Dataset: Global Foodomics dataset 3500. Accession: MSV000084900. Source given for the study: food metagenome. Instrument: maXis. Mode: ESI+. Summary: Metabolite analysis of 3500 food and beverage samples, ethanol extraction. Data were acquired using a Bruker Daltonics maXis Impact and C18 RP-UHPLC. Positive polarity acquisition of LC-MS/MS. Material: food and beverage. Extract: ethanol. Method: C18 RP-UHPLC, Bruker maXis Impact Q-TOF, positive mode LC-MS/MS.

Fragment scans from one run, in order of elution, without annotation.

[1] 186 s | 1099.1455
strong (>30%): 153.0164 453.0088 427.0305 471.0231
medium (5-30%): 454.0115 615.0594 428.0316 297.0581 467.0832 616.0651

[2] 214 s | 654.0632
strong (>30%): 153.0179
medium (5-30%): 526.9781 508.9651
weak (<5%): 332.0309 154.0226 635.0114 519.0043

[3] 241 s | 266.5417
strong (>30%): 110.9743 175.0132 153.0166 257.0438 166.0101 157.0005 128.9829
medium (5-30%): 258.0507 143.0017 124.9926

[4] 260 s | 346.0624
strong (>30%): 303.0479
medium (5-30%): 340.9964 304.0504 185.0097 140.9848 158.9959 153.0146 229.0457 341.9990 111.0456

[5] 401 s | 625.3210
strong (>30%): 622.0292
medium (5-30%): 623.0323 540.0053 477.9900
weak (<5%): 558.0153 625.3174 393.9710

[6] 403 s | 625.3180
strong (>30%): 622.0282
medium (5-30%): 623.0310 540.0052
weak (<5%): 477.9875 558.0171 393.9697

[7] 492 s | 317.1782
strong (>30%): 317.1779
medium (5-30%): 110.9756
weak (<5%): 279.1236 128.9832

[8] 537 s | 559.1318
strong (>30%): 559.1328
weak (<5%): 301.0588

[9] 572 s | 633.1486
strong (>30%): 633.1490
medium (5-30%): 357.0683
weak (<5%): 299.0586 355.0703 223.0651 361.0276 300.0636 301.0603 208.0355 73.0488

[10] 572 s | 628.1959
strong (>30%): 355.0706 223.0618 299.0621 356.0684 359.0290 285.0098
medium (5-30%): 371.0984 357.0672 225.0411 281.0486

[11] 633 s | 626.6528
strong (>30%): 623.0312 624.0327
medium (5-30%): 190.9003 541.0114 625.0406
weak (<5%): 479.0007 559.0227 542.0085 476.9969 456.9914

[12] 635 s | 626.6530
strong (>30%): 623.0342 624.0313
medium (5-30%): 190.9012 625.0394 541.0120 559.0121 622.0284 478.9903 456.9782
weak (<5%): 542.0051

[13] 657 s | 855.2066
strong (>30%): 855.2089
medium (5-30%): 355.0666 356.0736 357.0688 299.0627 190.9013 358.0688 359.0256 430.0965
weak (<5%): 429.0898

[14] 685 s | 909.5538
strong (>30%): 631.2520 909.5507 632.2583
medium (5-30%): 555.2354 537.2279 581.2142 587.2658 613.2418 633.2573 556.2448

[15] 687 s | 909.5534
strong (>30%): 631.2537 909.5485 632.2574
medium (5-30%): 555.2377 537.2252 613.2438 587.2593 581.2153 588.2601 538.2272

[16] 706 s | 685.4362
strong (>30%): 685.4366
weak (<5%): 683.5374

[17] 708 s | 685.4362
strong (>30%): 685.4356
weak (<5%): 683.4440

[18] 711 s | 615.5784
strong (>30%): 615.5814
weak (<5%): 158.9640

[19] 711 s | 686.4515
strong (>30%): 686.4504
medium (5-30%): 670.7798 671.1118 671.7909

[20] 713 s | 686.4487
strong (>30%): 686.4487
medium (5-30%): 671.1170 670.7818 158.9616

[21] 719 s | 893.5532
strong (>30%): 539.2415 540.2435 893.5553
medium (5-30%): 615.2574 616.2616 541.2483
weak (<5%): 583.2344

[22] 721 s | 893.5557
strong (>30%): 539.2410 540.2455 893.5546 615.2570
medium (5-30%): 616.2602 541.2473
weak (<5%): 614.2482 583.2335

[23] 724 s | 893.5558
strong (>30%): 539.2418 540.2451 893.5591
medium (5-30%): 615.2576 616.2601 541.2470
weak (<5%): 614.2495

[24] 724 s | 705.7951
strong (>30%): 705.7984
medium (5-30%): 690.4644 690.1160 690.7977

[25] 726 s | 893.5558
strong (>30%): 539.2413 540.2442 893.5545
medium (5-30%): 615.2569 616.2603 541.2448
weak (<5%): 583.2319 614.2521

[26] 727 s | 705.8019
strong (>30%): 705.7962
medium (5-30%): 691.1270 690.1336

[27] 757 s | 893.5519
strong (>30%): 539.2433 893.5569 615.2577 540.2465
medium (5-30%): 616.2629 541.2444 617.2650 583.2297
